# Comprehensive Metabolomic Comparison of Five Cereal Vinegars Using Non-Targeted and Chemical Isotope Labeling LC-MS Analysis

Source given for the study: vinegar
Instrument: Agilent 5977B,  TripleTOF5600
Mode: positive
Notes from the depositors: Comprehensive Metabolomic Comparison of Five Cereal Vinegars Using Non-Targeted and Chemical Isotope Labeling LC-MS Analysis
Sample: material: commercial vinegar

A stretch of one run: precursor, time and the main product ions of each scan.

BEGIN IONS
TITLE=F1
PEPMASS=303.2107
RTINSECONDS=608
248.9868 6
243.1206 18
201.0889 45
190.1286 22
189.1072 100
171.0924 15
155.1264 5
148.9708 10
144.1224 42
143.1204 14
132.1035 27
128.0636 4
86.0976 51
69.0760 10
END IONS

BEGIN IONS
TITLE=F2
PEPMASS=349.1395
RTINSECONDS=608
349.1360 88
235.0632 11
217.0602 100
200.0531 38
172.0628 5
143.0808 3
131.0350 8
END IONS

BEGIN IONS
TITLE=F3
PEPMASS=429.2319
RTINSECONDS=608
429.2309 85
411.2126 33
393.1907 33
352.1714 62
330.1581 100
284.1562 88
267.1584 18
230.1131 33
201.1179 16
173.1312 76
86.0997 10
74.0639 36
72.0854 56
72.0790 14
55.0552 12
END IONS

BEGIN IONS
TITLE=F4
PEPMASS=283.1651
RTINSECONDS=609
223.0849 30
211.1407 19
207.0248 38
195.1172 28
183.0962 18
158.1198 100
154.0325 33
149.1147 57
134.1014 23
55.0542 5
END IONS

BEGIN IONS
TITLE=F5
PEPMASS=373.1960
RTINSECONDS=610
373.1974 53
357.0813 9
357.0655 26
287.1214 44
286.9948 8
283.0493 26
268.9922 100
268.0161 8
268.0008 11
267.0409 10
267.0065 15
266.9962 11
252.9622 45
250.9717 10
198.1460 17
191.0834 8
187.0946 6
178.9659 8
161.0627 17
124.0716 7
74.0524 13
73.0488 21
END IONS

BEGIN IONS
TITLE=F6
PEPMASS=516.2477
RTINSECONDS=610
516.2463 100
403.1724 29
309.1558 15
185.1635 68
184.1120 46
181.0814 8
86.0950 4
72.0846 7
END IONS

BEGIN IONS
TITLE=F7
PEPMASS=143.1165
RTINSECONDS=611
84.9636 19
72.9370 6
71.9514 23
60.9901 100
57.9349 5
56.9424 41
55.9374 15
55.0565 45
END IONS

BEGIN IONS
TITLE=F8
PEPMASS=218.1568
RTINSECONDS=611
200.1250 100
182.1169 14
172.0768 11
156.1009 6
143.1146 8
140.9107 2
128.1087 13
87.1000 12
86.0936 21
85.0326 12
84.0861 9
84.0781 3
82.9857 3
70.0674 10
55.0602 14
END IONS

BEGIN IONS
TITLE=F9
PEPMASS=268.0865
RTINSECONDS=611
176.0735 15
168.0666 100
154.0517 55
152.0666 54
108.9957 23
84.9597 30
END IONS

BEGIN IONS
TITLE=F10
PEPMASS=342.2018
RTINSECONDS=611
342.2043 100
325.2086 28
324.1533 14
301.1254 27
297.1225 13
228.1308 12
127.0902 9
127.0843 26
123.0887 4
84.0814 11
END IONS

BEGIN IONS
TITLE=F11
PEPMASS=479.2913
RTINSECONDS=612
344.0746 2
279.0876 9
252.1120 5
201.1347 38
201.0539 2
184.1121 100
182.1005 3
172.1121 20
169.0876 10
168.0828 5
144.0853 3
END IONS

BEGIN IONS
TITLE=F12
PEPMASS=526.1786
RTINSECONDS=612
526.1844 52
370.0870 100
307.0563 29
251.0847 23
249.0723 41
217.0900 22
189.1023 3
189.0939 7
184.1049 7
157.0978 2
154.0088 6
153.9970 14
129.1011 31
72.0855 10
END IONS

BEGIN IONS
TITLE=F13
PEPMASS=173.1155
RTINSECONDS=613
158.0970 11
158.0832 16
157.0847 25
157.0787 7
156.0780 18
145.0874 10
131.9289 5
131.0646 31
129.0406 30
128.0470 25
118.9245 6
116.0573 19
90.9026 100
85.9454 11
77.0379 8
76.0206 13
72.9352 5
67.9378 14
62.9821 11
55.9395 13
55.9350 4
51.9431 22
END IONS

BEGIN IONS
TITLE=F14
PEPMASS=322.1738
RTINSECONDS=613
322.1729 100
238.0446 3
202.8952 22
173.0474 9
120.0816 20
END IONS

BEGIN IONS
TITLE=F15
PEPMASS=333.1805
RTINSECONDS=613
297.1628 5
140.1056 100
126.0903 13
68.0460 10
END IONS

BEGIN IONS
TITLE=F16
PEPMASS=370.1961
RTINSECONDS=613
370.1987 100
341.1756 12
324.1928 9
184.0953 6
183.0752 4
171.0990 4
170.0953 12
143.0725 4
127.0831 21
END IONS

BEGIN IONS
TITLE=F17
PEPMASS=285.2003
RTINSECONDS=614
198.0984 23
198.0756 47
191.0669 23
178.0924 67
173.1013 22
172.0742 22
144.0803 100
105.0345 51
70.0669 42
69.0720 28
57.0703 13
56.9494 50
END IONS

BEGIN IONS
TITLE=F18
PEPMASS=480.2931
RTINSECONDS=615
462.0708 6
320.1172 7
280.0986 19
279.0993 26
255.0414 16
202.1461 16
202.1320 9
202.0518 4
201.1386 30
185.1144 78
184.1116 100
173.1189 4
172.1155 28
170.0972 5
169.0769 15
168.0808 7
157.0882 9
149.0210 7
130.0615 5
END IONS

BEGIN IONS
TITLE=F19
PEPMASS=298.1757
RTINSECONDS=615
298.1752 100
282.0522 33
281.1780 2
281.1615 12
266.0196 21
265.0224 6
252.1806 11
249.9834 19
248.9994 6
238.1145 2
209.9511 6
208.0965 3
208.0252 3
207.0341 4
192.0003 8
124.1011 7
123.0901 12
109.0770 2
103.0489 2
97.0775 22
82.0717 4
70.0707 6
END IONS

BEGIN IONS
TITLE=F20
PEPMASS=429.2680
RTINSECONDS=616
309.1895 24
296.2011 40
296.1797 23
268.2039 60
267.1691 88
229.1479 10
185.1050 36
184.1160 100
183.1127 77
173.1292 26
170.0881 70
169.0920 9
158.1017 34
156.0817 17
128.1062 15
116.0763 36
86.1001 50
END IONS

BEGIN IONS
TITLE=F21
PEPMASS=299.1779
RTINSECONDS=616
283.0597 42
283.0481 9
281.0532 37
267.0213 27
265.0176 36
250.9949 100
250.9863 17
248.9792 35
140.9887 26
130.9998 19
97.0745 5
94.0629 5
86.0973 20
82.0678 10
72.0850 14
END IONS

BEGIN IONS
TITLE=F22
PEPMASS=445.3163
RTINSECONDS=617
341.0252 5
324.9976 5
245.1840 11
207.0301 5
201.1390 26
184.1118 100
182.0913 6
172.1138 19
169.0906 11
168.0933 2
156.0790 5
154.0615 2
146.1182 11
144.0818 10
143.0822 3
130.0518 4
72.0837 6
END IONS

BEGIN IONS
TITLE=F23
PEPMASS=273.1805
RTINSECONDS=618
228.1205 48
185.1058 6
154.0876 100
152.0675 6
126.0897 25
88.9529 3
84.0466 9
82.0670 9
72.9388 5
END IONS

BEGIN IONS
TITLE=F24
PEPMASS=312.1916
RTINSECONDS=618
312.1873 100
295.1142 15
252.9076 5
237.1325 10
192.0287 12
127.0865 50
69.0702 5
END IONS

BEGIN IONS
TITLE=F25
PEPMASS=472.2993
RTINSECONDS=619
454.1754 2
436.1927 4
269.1195 3
245.1875 100
228.1251 3
171.1478 14
146.1179 56
72.0835 26
END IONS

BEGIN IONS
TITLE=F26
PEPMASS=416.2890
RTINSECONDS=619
398.2757 19
398.2592 16
398.2106 3
398.0980 3
375.0714 4
370.1706 7
370.1176 3
313.1365 3
271.0458 3
267.1725 39
266.3188 10
257.1782 3
252.1258 2
243.1364 2
239.1749 100
195.1511 3
184.1158 3
154.0871 3
152.1048 2
144.0991 10
126.0895 20
84.0819 7
END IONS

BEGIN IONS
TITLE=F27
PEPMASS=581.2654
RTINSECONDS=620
581.2593 37
563.3384 6
563.2881 13
563.2211 7
545.2839 100
543.2936 4
337.1171 8
337.0812 88
336.1035 5
309.0526 5
301.1078 13
291.0415 9
263.0428 31
263.0282 4
255.0631 4
248.0013 6
245.0790 4
227.0648 16
213.1204 6
157.0301 10
146.1273 10
72.0823 7
END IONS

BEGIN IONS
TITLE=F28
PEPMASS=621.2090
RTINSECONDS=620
621.2084 100
506.1719 6
506.1525 40
478.1533 30
467.1404 3
307.0558 16
251.0927 4
245.1850 6
217.0559 6
213.1194 2
146.1188 3
70.0680 5
END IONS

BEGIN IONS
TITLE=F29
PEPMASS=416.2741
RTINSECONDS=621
398.2614 32
267.1683 26
257.1870 2
257.1638 2
239.1746 100
211.1785 6
154.1170 3
154.0915 4
144.1017 12
128.1057 3
126.0926 24
98.0605 3
86.0991 4
84.0822 4
END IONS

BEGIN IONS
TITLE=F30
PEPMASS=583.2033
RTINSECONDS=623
565.2736 40
565.2590 37
565.2350 24
565.1880 8
469.1557 33
370.0964 100
370.0750 32
307.0465 24
267.1713 16
249.0639 11
223.0904 20
214.1124 25
72.0865 9
72.0799 7
55.0572 5
END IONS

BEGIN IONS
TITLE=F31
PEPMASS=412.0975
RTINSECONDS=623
412.0974 33
394.1557 100
394.1095 48
368.1645 23
324.0863 22
307.0658 28
307.0401 32
291.1315 21
289.0955 21
269.1241 20
251.0891 83
249.0769 19
249.0668 38
240.9141 28
218.8695 24
193.0453 28
178.0733 22
175.0799 21
162.0220 83
148.0751 20
136.0757 19
72.0848 22
END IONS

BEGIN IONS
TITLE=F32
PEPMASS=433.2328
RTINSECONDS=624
433.2276 100
415.1644 33
397.1718 48
337.1751 44
273.1102 26
258.0500 51
229.0889 24
221.0974 71
178.0801 21
170.0981 21
159.1066 30
136.0738 19
84.0426 7
END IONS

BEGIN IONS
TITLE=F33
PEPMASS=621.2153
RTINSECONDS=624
621.2147 100
603.2252 5
506.1686 7
506.1430 28
478.1690 8
475.1935 2
467.1519 11
307.0649 27
306.1384 6
251.0829 6
251.0521 3
249.0727 3
231.1677 16
223.0955 5
214.1277 5
166.0820 3
155.0759 5
70.0651 3
END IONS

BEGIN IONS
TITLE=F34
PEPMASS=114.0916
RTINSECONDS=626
77.0380 4
73.0445 4
72.9379 100
71.9257 11
55.9355 58
END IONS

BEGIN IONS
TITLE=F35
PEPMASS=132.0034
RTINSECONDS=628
113.9549 5
91.0508 18
90.9727 9
90.9336 18
90.9039 83
88.0123 28
86.0925 45
73.0684 4
72.9351 100
70.0653 15
69.0713 12
69.0663 4
62.9842 68
56.0508 24
55.9360 81
END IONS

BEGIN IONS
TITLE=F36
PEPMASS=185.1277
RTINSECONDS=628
170.0864 16
169.0748 80
168.0778 38
167.0735 24
156.0638 35
144.0777 100
143.0773 22
143.0701 7
142.0627 35
140.0500 37
139.0519 37
130.0661 4
127.0468 10
117.0634 17
115.0543 38
107.0668 13
98.9613 22
90.0469 24
89.0380 15
84.9604 6
57.9368 9
54.9500 16
END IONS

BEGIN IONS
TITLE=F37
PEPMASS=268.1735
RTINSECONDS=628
268.1771 19
224.1135 12
222.1269 100
207.1069 64
206.0957 11
204.0841 13
182.0778 11
181.0880 3
180.9788 11
178.0810 3
143.1235 67
142.1234 53
130.0645 2
128.0692 9
125.1206 9
71.0721 25
70.0668 13
END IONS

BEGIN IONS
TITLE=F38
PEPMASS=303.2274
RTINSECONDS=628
285.1285 10
227.1748 17
199.1856 3
199.1748 23
190.1445 34
190.1311 5
172.1315 35
160.9917 6
86.0982 100
69.0712 18
67.0588 2
END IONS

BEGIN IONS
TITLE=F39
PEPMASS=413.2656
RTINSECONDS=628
384.1930 100
350.1203 14
301.1682 52
300.1356 7
170.0975 37
END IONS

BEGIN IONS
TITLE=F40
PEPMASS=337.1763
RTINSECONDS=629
259.1266 4
217.0908 3
182.0833 72
170.0842 17
165.0527 84
163.0648 8
156.1097 5
147.0428 19
145.0669 3
136.0763 100
128.1060 83
123.0441 22
119.0553 5
119.0440 19
91.0501 6
86.0952 65
69.0719 4
END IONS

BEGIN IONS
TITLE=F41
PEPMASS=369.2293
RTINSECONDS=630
369.2282 100
358.0964 4
310.1568 39
293.1294 7
282.1670 12
265.1339 10
255.0953 6
254.0871 19
239.1595 4
209.0888 4
199.0867 16
197.0737 4
182.0597 26
182.0422 4
181.0756 4
171.0968 6
169.0752 20
156.0836 6
154.0650 21
149.0157 7
144.0827 23
130.0642 8
END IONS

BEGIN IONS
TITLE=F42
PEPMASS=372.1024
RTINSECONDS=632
372.1012 18
356.0783 23
356.0623 50
355.1039 16
282.0545 33
281.0523 12
267.9970 100
267.0023 84
265.0255 7
251.9763 16
251.9575 31
250.9685 19
249.9853 7
210.0020 8
208.0341 6
207.0308 8
205.0122 6
147.0599 7
141.0941 7
98.9823 6
74.0479 14
73.0482 47
END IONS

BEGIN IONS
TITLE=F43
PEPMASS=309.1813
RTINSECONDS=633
291.1048 22
249.0681 30
210.1068 34
193.0860 53
174.0939 4
151.0797 29
144.0792 4
136.0750 100
131.0076 10
121.0685 6
120.0759 10
119.0529 22
117.0338 14
99.0229 15
91.0532 45
84.9609 8
77.0377 8
72.0824 51
55.0541 13
END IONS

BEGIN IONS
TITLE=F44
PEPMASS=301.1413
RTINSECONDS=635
301.1391 100
285.0470 4
255.0750 16
253.1416 23
226.0710 4
116.0677 3
70.0618 8
END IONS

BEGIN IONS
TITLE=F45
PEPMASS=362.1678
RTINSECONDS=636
362.1661 100
265.1095 13
203.1334 3
158.0935 7
154.0684 7
84.0840 13
70.0695 2
END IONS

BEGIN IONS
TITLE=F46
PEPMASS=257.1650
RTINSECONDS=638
257.1630 100
242.1383 31
241.1319 12
239.1616 4
227.1138 4
225.1441 7
225.1321 3
213.1062 10
198.1276 3
186.0891 6
185.1082 7
185.0686 4
182.0854 4
181.0737 5
172.1008 2
170.0602 6
165.1012 7
153.0636 3
144.0803 4
130.0637 3
72.0827 11
70.0653 4
END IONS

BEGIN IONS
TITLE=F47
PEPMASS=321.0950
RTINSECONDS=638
321.0917 100
292.1035 3
182.0934 7
170.0893 2
168.0809 3
167.0776 1
144.0857 4
144.0756 5
END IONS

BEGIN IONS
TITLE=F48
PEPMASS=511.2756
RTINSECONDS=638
493.2476 19
419.1765 11
399.2292 28
381.2189 24
381.1998 41
357.2228 24
357.2050 26
339.1962 100
338.1097 10
228.1264 21
210.1276 20
113.0586 92
112.0780 3
95.0539 8
67.0571 7
END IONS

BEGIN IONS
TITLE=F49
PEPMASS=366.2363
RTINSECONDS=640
366.2328 100
253.1514 39
232.0861 2
88.0792 3
END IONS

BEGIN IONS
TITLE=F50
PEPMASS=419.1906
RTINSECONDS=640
401.1973 16
401.1619 4
401.1407 8
378.1484 12
378.1295 16
373.1788 100
365.2144 4
274.1188 61
254.1168 13
226.1137 9
197.0957 11
174.1250 11
166.0868 13
149.0189 27
120.0875 18
85.1022 4
72.0815 84
57.0590 3
55.0560 3
END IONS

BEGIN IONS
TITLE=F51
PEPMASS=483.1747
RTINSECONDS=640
483.1769 17
370.0888 100
251.0926 17
249.0762 3
220.9539 6
217.0911 3
86.0998 4
69.0710 7
END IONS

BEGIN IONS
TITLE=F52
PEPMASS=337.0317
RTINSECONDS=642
301.1808 47
199.0483 95
153.0394 100
139.0924 11
END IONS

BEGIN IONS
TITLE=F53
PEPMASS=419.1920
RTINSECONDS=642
419.1939 12
401.1970 10
401.1715 24
373.1949 71
320.1262 32
274.1293 12
272.1107 8
254.1262 4
223.1114 7
214.9184 14
197.0891 18
170.0973 3
166.0835 9
149.0246 38
120.0824 26
99.0593 4
72.0832 100
71.0862 20
55.0571 12
END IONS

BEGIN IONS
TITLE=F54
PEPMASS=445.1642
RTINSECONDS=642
445.1667 100
324.9887 46
320.1375 6
207.0341 14
174.1157 8
160.1346 8
147.0649 23
73.0462 5
END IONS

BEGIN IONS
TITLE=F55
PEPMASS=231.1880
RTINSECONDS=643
186.0988 5
163.0433 4
160.1323 62
157.1314 16
144.0752 5
115.0559 3
99.0462 3
91.0609 3
86.0971 100
84.9620 12
72.9382 9
72.0550 2
69.0725 2
55.9447 2
END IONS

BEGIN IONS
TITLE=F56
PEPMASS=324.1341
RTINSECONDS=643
279.1071 7
279.0941 14
227.0727 6
209.0705 100
202.0798 5
201.0490 12
181.0777 44
172.8627 4
154.0640 13
149.0244 30
128.0458 7
127.0526 14
93.0602 3
END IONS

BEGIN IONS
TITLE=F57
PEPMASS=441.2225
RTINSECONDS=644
423.2317 11
405.2095 23
405.1924 26
387.1927 15
357.1737 100
326.1957 14
264.1190 13
244.0944 12
230.1143 4
210.1183 11
198.0954 18
177.0561 21
131.0693 3
120.0754 20
END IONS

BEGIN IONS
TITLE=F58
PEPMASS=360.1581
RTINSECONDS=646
360.1599 24
286.0665 11
283.0921 47
283.0701 66
283.0598 11
268.0820 100
199.0478 9
183.1089 87
167.9833 4
154.0566 45
154.0167 8
150.0649 15
138.0919 22
130.0685 20
104.0573 26
84.0440 34
72.0881 16
72.0783 5
69.0730 10
61.0125 2
56.9660 4
55.0610 9
END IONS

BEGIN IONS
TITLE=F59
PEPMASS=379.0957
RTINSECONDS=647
379.0912 23
338.0242 21
333.0975 66
333.0809 68
289.0988 30
287.0913 52
287.0754 24
283.0746 37
283.0515 15
218.0776 13
214.8355 17
186.0309 39
186.0213 100
184.0905 8
168.0172 8
158.0212 11
140.0188 27
136.0787 7
136.0701 15
121.0640 16
120.0769 24
112.0217 46
END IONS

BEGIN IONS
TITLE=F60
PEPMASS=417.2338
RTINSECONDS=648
417.2314 88
371.1662 37
340.0589 12
335.0229 67
299.0505 17
299.0334 52
286.1365 40
283.0836 21
283.0681 38
258.1462 36
245.1868 15
242.0717 22
214.0419 9
206.0907 14
196.0666 22
173.0455 13
159.1012 12
145.0614 29
143.1234 11
128.0349 11
104.0554 16
86.0979 100
END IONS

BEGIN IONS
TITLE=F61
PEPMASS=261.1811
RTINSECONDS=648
244.1350 8
187.1444 58
184.1150 11
176.0614 4
169.1308 6
160.1326 69
156.0837 5
154.0694 4
143.1201 8
143.0752 9
142.1230 14
127.8819 5
101.0717 7
91.0515 5
86.0983 100
84.0466 6
74.0620 47
70.0690 4
69.0715 14
58.0690 10
57.0383 7
56.0520 21
END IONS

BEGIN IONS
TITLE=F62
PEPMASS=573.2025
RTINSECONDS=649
527.1969 10
329.1648 5
329.0815 51
328.1552 2
301.0809 3
285.0828 2
283.0751 100
159.0195 3
158.0943 3
END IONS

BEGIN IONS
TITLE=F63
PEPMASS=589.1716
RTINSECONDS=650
543.1912 3
543.1723 22
345.0535 60
317.0535 4
311.1458 4
301.0477 3
299.0449 100
298.0935 3
243.0596 2
213.1411 3
END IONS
